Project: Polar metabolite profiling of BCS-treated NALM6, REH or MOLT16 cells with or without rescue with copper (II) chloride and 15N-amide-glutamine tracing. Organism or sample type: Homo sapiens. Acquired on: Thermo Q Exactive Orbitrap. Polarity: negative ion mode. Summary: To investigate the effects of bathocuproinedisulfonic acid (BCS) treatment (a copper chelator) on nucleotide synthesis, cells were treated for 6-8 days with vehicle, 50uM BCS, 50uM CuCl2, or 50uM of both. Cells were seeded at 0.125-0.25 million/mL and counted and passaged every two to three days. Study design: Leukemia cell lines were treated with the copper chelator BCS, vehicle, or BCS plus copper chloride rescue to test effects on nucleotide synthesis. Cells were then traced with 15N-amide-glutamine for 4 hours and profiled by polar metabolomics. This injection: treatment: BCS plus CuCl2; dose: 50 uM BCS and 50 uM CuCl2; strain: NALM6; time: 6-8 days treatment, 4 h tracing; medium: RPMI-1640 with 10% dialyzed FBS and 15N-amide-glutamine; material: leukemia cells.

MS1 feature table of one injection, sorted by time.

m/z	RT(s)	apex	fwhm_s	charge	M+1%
358.040	510	2.0e5	15	-	-
286.057	510	2.0e5	9	-	-
380.053	510	2.0e5	10	-	-
263.042	510	2.0e5	6	-	-
367.016	510	1.9e5	4	-	-
361.058	510	1.8e5	9	-	-
233.155	510	1.7e5	4	-	-
130.016	512	2.3e6	7	-	-
88.988	512	1.4e6	10	-	-
226.013	512	1.1e6	3	-	-
117.021	512	8.6e5	10	-	-
75.009	512	8.0e5	10	-	-
398.957	512	3.3e5	7	-	-
275.014	512	3.2e5	9	-	-
74.025	512	3.1e5	6	-	-
362.085	512	2.2e5	6	-	-
363.997	512	2.2e5	6	-	-
229.959	512	2.2e5	6	-	-
255.063	512	1.8e5	6	-	-
127.005	513	7.0e5	9	-	-
276.987	513	6.5e5	4	-	-
351.038	514	8.9e5	3	1	16
426.938	514	8.1e5	3	1	18
362.994	514	4.2e5	3	-	-
380.065	514	3.3e5	9	-	-
303.975	514	2.7e5	6	-	-
416.948	514	2.4e5	9	-	-
277.037	514	1.7e5	4	-	-
229.987	515	3.0e6	3	-	-
364.991	515	2.6e6	3	-	-
181.994	515	1.4e6	9	-	-
380.986	515	7.5e5	4	-	-
274.001	515	6.9e5	4	1	27
275.980	515	5.9e5	3	-	-
273.977	515	5.4e5	3	-	-
586.993	515	5.1e5	6	-	-
540.988	515	5.1e5	7	-	-
118.016	515	3.8e5	6	-	-
232.974	515	2.5e5	4	-	-
366.987	515	2.2e5	3	-	-
231.990	515	2.2e5	3	-	-
233.982	515	2.2e5	3	-	-
242.982	515	1.9e5	3	-	-
277.944	515	1.7e5	4	-	-
345.028	516	3.0e6	4	1	12
299.022	516	1.2e6	4	1	11
344.032	516	7.4e5	4	-	-
390.050	516	4.1e5	12	-	-
298.026	516	2.8e5	9	-	-
313.018	516	2.6e5	10	-	-
235.047	516	2.0e5	9	-	-
301.038	516	1.8e5	10	-	-
105.020	516	2.9e6	10	-	-
161.011	516	2.3e6	6	-	-
144.008	516	2.1e6	10	-	-
226.013	516	8.2e5	6	-	-
336.058	516	6.6e5	4	-	-
140.985	516	4.8e5	6	-	-
213.983	516	3.2e5	6	-	-
200.021	516	3.1e5	9	-	-
116.037	516	1.7e5	6	-	-
228.994	518	1.0e6	9	1	13
355.053	518	6.6e5	6	-	-
92.928	518	3.8e5	6	-	-
86.001	518	3.3e5	6	-	-
307.031	518	2.8e5	7	-	-
136.042	518	2.1e5	6	-	-
335.027	518	1.8e5	6	-	-
383.048	519	2.8e6	5	1	15
390.038	519	1.8e6	5	-	-
371.047	519	3.9e5	6	-	-
249.026	519	1.8e5	9	-	-
260.992	519	1.4e6	4	-	-
306.986	520	3.0e6	6	-	-
409.044	520	5.8e5	5	-	-
378.037	520	3.0e5	5	-	-
406.044	520	2.6e5	5	-	-
405.029	520	2.5e5	6	1	13
361.023	520	2.4e5	5	-	-
316.068	520	1.9e5	13	1	17
320.063	520	1.9e5	5	-	-
401.057	520	1.7e5	6	-	-
334.047	522	1.6e6	6	-	-
362.042	522	1.4e6	5	-	-
379.033	522	1.1e6	5	1	12
351.038	522	7.8e5	4	-	-
306.052	522	3.7e5	6	-	-
247.047	522	2.7e5	6	-	-
333.028	522	2.1e5	13	-	-
228.001	522	1.8e5	10	-	-
201.053	525	3.0e6	6	-	-
331.073	525	2.4e6	3	-	-
226.997	525	2.3e6	3	-	-
231.063	525	2.3e6	3	1	10
337.059	525	2.2e6	3	-	-
242.081	525	2.0e6	3	1	4
309.064	525	1.9e6	3	-	-
364.058	525	1.4e6	4	-	-
292.073	525	1.4e6	3	-	-
145.010	525	1.2e6	6	-	-
